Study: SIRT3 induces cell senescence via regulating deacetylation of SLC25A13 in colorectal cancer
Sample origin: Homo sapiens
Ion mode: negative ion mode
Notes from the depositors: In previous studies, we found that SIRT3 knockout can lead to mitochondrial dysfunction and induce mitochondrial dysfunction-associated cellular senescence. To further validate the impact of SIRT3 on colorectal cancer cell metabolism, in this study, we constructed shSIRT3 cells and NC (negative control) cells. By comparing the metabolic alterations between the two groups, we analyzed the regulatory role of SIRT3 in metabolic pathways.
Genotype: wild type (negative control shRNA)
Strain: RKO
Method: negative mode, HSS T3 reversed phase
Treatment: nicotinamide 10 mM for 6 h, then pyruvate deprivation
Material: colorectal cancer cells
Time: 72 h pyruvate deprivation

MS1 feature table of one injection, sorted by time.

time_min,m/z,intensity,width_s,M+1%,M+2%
12.00,434.2657,1.8e6,9,25,-
12.00,568.2634,5.1e5,6,-,-
12.00,600.2012,3.9e5,6,41,-
12.00,516.2712,1.8e5,4,-,-
12.00,154.0491,1.6e5,10,-,-
12.02,134.0453,1.8e6,11,-,-
12.02,243.1952,7.9e5,6,-,-
12.02,293.2110,2.8e5,8,-,-
12.03,464.2761,1.5e6,6,-,-
12.03,285.2058,7.7e5,7,-,-
12.03,317.2107,5.2e5,7,-,-
12.03,267.1953,4.6e5,8,-,-
12.03,205.9647,4.4e5,67,-,-
12.03,576.2010,3.9e5,6,36,-
12.03,544.2636,3.3e5,6,-,-
12.03,270.2144,1.8e5,8,-,-
12.05,580.2325,5.1e5,13,30,-
12.05,548.2948,3.2e5,7,-,-
12.05,422.2281,3.0e5,6,-,-
12.05,215.1637,2.4e5,5,-,-
12.05,138.0289,2.0e5,19,-,-
12.06,353.1955,2.9e5,5,-,-
12.06,540.3288,2.7e5,6,-,-
12.06,524.2970,2.0e5,13,-,-
12.06,466.2918,1.9e5,4,-,-
12.06,447.2976,1.7e5,4,-,-
12.08,391.2836,7.6e5,4,-,-
12.08,241.1795,2.7e5,8,-,-
12.10,437.2888,4.6e5,5,-,-
12.10,288.8800,4.4e5,5,-,-
12.10,286.8829,3.8e5,4,-,-
12.10,91.0282,3.4e5,17,-,-
12.10,84.0265,1.8e5,36,-,-
12.10,371.2533,1.8e5,4,-,-
12.10,149.0225,1.7e5,22,-,-
12.11,374.1381,3.2e5,6,-,-
12.13,99.9239,1.9e6,9,-,-
12.13,390.2381,7.4e5,5,-,-
12.13,257.2109,1.8e5,4,-,-
12.14,132.9215,1.9e6,10,-,-
12.14,131.0346,9.8e5,11,-,-
12.14,118.0391,8.4e5,30,-,-
12.14,190.0717,2.1e5,25,-,-
12.14,194.9722,1.9e5,10,-,-
12.14,718.5275,1.7e5,13,-,-
12.14,286.1835,1.6e5,5,-,-
12.16,502.2920,2.1e6,5,30,-
12.16,488.0784,4.8e5,4,-,-
12.16,173.9244,4.5e5,28,-,-
12.16,552.3288,4.3e5,7,-,-
12.16,164.0333,2.2e5,5,-,-
12.16,730.5359,2.1e5,10,-,-
12.16,116.9308,1.8e5,16,-,-
12.16,884.5331,1.8e5,17,-,-
12.18,114.9322,1.3e6,39,-,-
12.18,117.9171,7.6e5,11,-,-
12.18,118.9249,7.3e5,23,-,-
12.18,528.2710,4.8e5,6,-,-
12.18,305.2472,2.8e5,8,-,-
12.18,91.0282,2.2e5,7,-,-
12.18,886.5494,2.1e5,11,-,-
12.18,116.9225,1.8e5,10,-,-
12.19,836.5329,3.9e5,15,-,-
12.19,876.5029,2.2e5,13,64,-
12.21,422.2659,1.8e6,7,19,-
12.21,584.3177,4.1e5,5,-,-
12.21,552.2008,3.3e5,4,-,-
12.24,134.0453,1.8e6,10,-,-
12.24,311.2215,3.6e5,7,-,-
12.24,293.2111,2.6e5,6,-,-
12.24,115.9144,1.9e5,10,-,-
12.24,404.1486,1.6e5,7,-,-
12.26,295.2265,1.7e6,5,-,-
12.26,460.2815,1.0e6,6,26,-
12.26,313.2371,5.9e5,6,-,-
12.26,343.2263,4.4e5,8,-,-
12.26,287.2215,3.2e5,8,-,-
12.26,270.2064,3.0e5,4,-,-
12.27,239.0660,5.3e5,4,-,-
12.27,614.3436,5.3e5,8,36,-
12.27,383.1878,2.4e5,12,-,-
12.27,535.3100,2.0e5,3,-,-
12.29,319.2263,1.8e6,5,21,-
12.29,221.1532,1.3e6,4,-,-
12.29,428.3148,3.5e5,4,-,-
12.29,104.0235,2.7e5,18,-,-
12.35,271.2267,1.3e6,5,20,-
12.35,498.3530,4.9e5,4,-,-
12.35,345.2420,2.9e5,8,-,-
12.37,552.3284,5.0e5,11,28,-
12.39,297.2421,1.8e6,6,25,-
12.39,243.1952,1.1e6,4,-,-
12.39,610.3334,5.5e5,7,40,-
12.39,371.1514,2.0e5,6,-,-
12.40,299.2578,1.4e6,6,20,-
12.40,313.2371,1.0e6,6,19,-
12.40,552.2012,8.8e5,8,34,-
12.40,328.2479,6.3e5,3,-,-
12.40,321.2420,5.2e5,5,-,-
12.40,295.2265,4.6e5,6,-,-
12.40,213.0137,3.8e5,12,-,-
12.40,384.1593,3.0e5,7,-,-
12.40,552.3072,2.4e5,6,-,-
12.40,135.8929,2.3e5,7,-,-
12.42,355.1567,1.4e6,5,27,-
12.42,409.2021,1.0e6,5,22,-
12.42,255.2314,7.2e5,7,18,-
12.42,568.3231,7.0e5,6,28,-
12.42,394.3309,5.2e5,4,-,-
12.42,115.9141,3.9e5,17,-,-
12.42,293.1743,3.9e5,5,-,-
12.42,578.2167,2.6e5,9,-,-
12.42,594.3936,2.4e5,4,-,-
12.42,528.3073,2.2e5,18,-,-
12.42,449.2850,2.0e5,5,-,-
12.42,341.2682,1.6e5,3,-,-
12.44,277.1432,1.0e6,4,-,-
12.44,293.2111,7.7e5,5,-,-
12.45,199.1324,2.8e5,8,-,-
12.45,106.0428,2.1e5,27,-,-
12.45,228.9927,1.9e5,30,-,-
12.48,112.9837,1.9e6,5,-,-
12.48,284.2219,1.5e6,5,19,-
12.48,183.9326,9.4e5,18,-,-
12.48,196.0235,3.8e5,24,-,-
12.48,480.2962,2.8e5,9,-,-
12.50,269.2111,1.7e6,5,-,-
12.50,271.2267,9.8e5,5,-,-
12.50,158.0705,8.0e5,47,-,-
12.50,187.1053,2.4e5,21,-,-
12.50,115.9587,2.1e5,26,-,-
12.52,540.3286,5.3e5,35,-,-
12.52,483.2706,1.9e5,8,-,-
12.53,384.2560,7.5e5,7,26,-
12.53,715.5086,6.4e5,11,-,-
12.53,279.1588,4.7e5,7,-,-
12.53,325.2733,2.7e5,10,-,-
12.53,287.2216,2.7e5,10,-,-
12.53,751.5445,2.3e5,10,-,-
12.53,144.9158,2.3e5,14,-,-
12.53,270.1335,2.2e5,31,-,-
12.53,720.4945,2.0e5,8,-,-
12.53,725.5285,1.9e5,7,-,-
12.53,112.0021,1.9e5,76,-,-
12.53,227.1275,1.9e5,16,-,-
12.53,347.2575,1.7e5,5,-,-
12.55,134.0453,1.9e6,15,-,-
12.55,742.5361,1.8e6,12,52,-
12.55,312.2532,9.0e5,5,-,-
12.55,722.5114,6.7e5,9,47,-
12.55,115.9146,6.1e5,10,-,-
12.55,773.5309,4.3e5,10,-,-
12.55,384.2740,3.0e5,8,-,-
12.55,156.0284,3.0e5,311,-,-
12.55,134.9199,2.9e5,6,-,-
12.55,321.2421,2.7e5,4,-,-
12.55,301.1197,2.2e5,7,-,-
12.55,309.2421,2.0e5,4,-,-
12.55,712.4891,2.0e5,41,-,-
12.55,242.1749,1.7e5,23,-,-
12.56,354.2634,1.9e6,7,26,-
12.56,142.9271,1.9e6,10,-,-
12.56,313.2371,1.9e6,6,18,-
12.56,700.5257,1.6e6,9,50,11
12.56,646.4242,1.5e6,6,52,20
12.56,165.0175,1.3e6,8,-,-
12.56,338.2323,1.3e6,5,-,-
12.56,121.0500,1.2e6,38,-,-
12.56,340.2476,1.1e6,6,23,-
12.56,398.2529,1.1e6,4,-,-
12.56,311.2215,9.1e5,6,-,-
12.56,326.2321,8.4e5,6,-,-
12.56,448.2815,7.0e5,15,-,-
12.56,764.5199,6.7e5,11,51,-
12.56,171.1008,6.0e5,6,-,-
12.56,383.2899,5.8e5,4,-,-
12.56,740.5205,5.6e5,10,52,-
12.56,366.2633,5.5e5,6,-,-
12.56,231.9302,5.3e5,6,-,-
12.56,324.2530,4.9e5,5,-,-
12.56,400.1459,4.3e5,6,-,-
12.56,346.2847,4.2e5,7,-,-
12.56,368.2425,4.1e5,4,-,-
12.56,306.2425,4.1e5,5,-,-
12.56,327.2163,4.0e5,6,-,-
12.56,382.2584,4.0e5,4,-,-
12.56,199.0960,3.7e5,7,-,-
12.56,210.0769,3.7e5,6,-,-
12.56,130.9271,3.6e5,10,-,-
12.56,329.2320,3.6e5,4,-,-
12.56,200.0922,3.4e5,12,-,-
12.56,183.0658,3.4e5,5,-,-
12.56,315.2525,3.4e5,6,-,-
12.56,96.8358,3.3e5,6,-,-
12.56,102.9301,3.3e5,12,-,-
12.56,202.0715,3.1e5,18,-,-
12.56,369.2501,2.9e5,4,-,-
12.56,187.0606,2.9e5,11,-,-
12.56,188.0924,2.7e5,25,-,-
12.56,186.1118,2.7e5,7,-,-
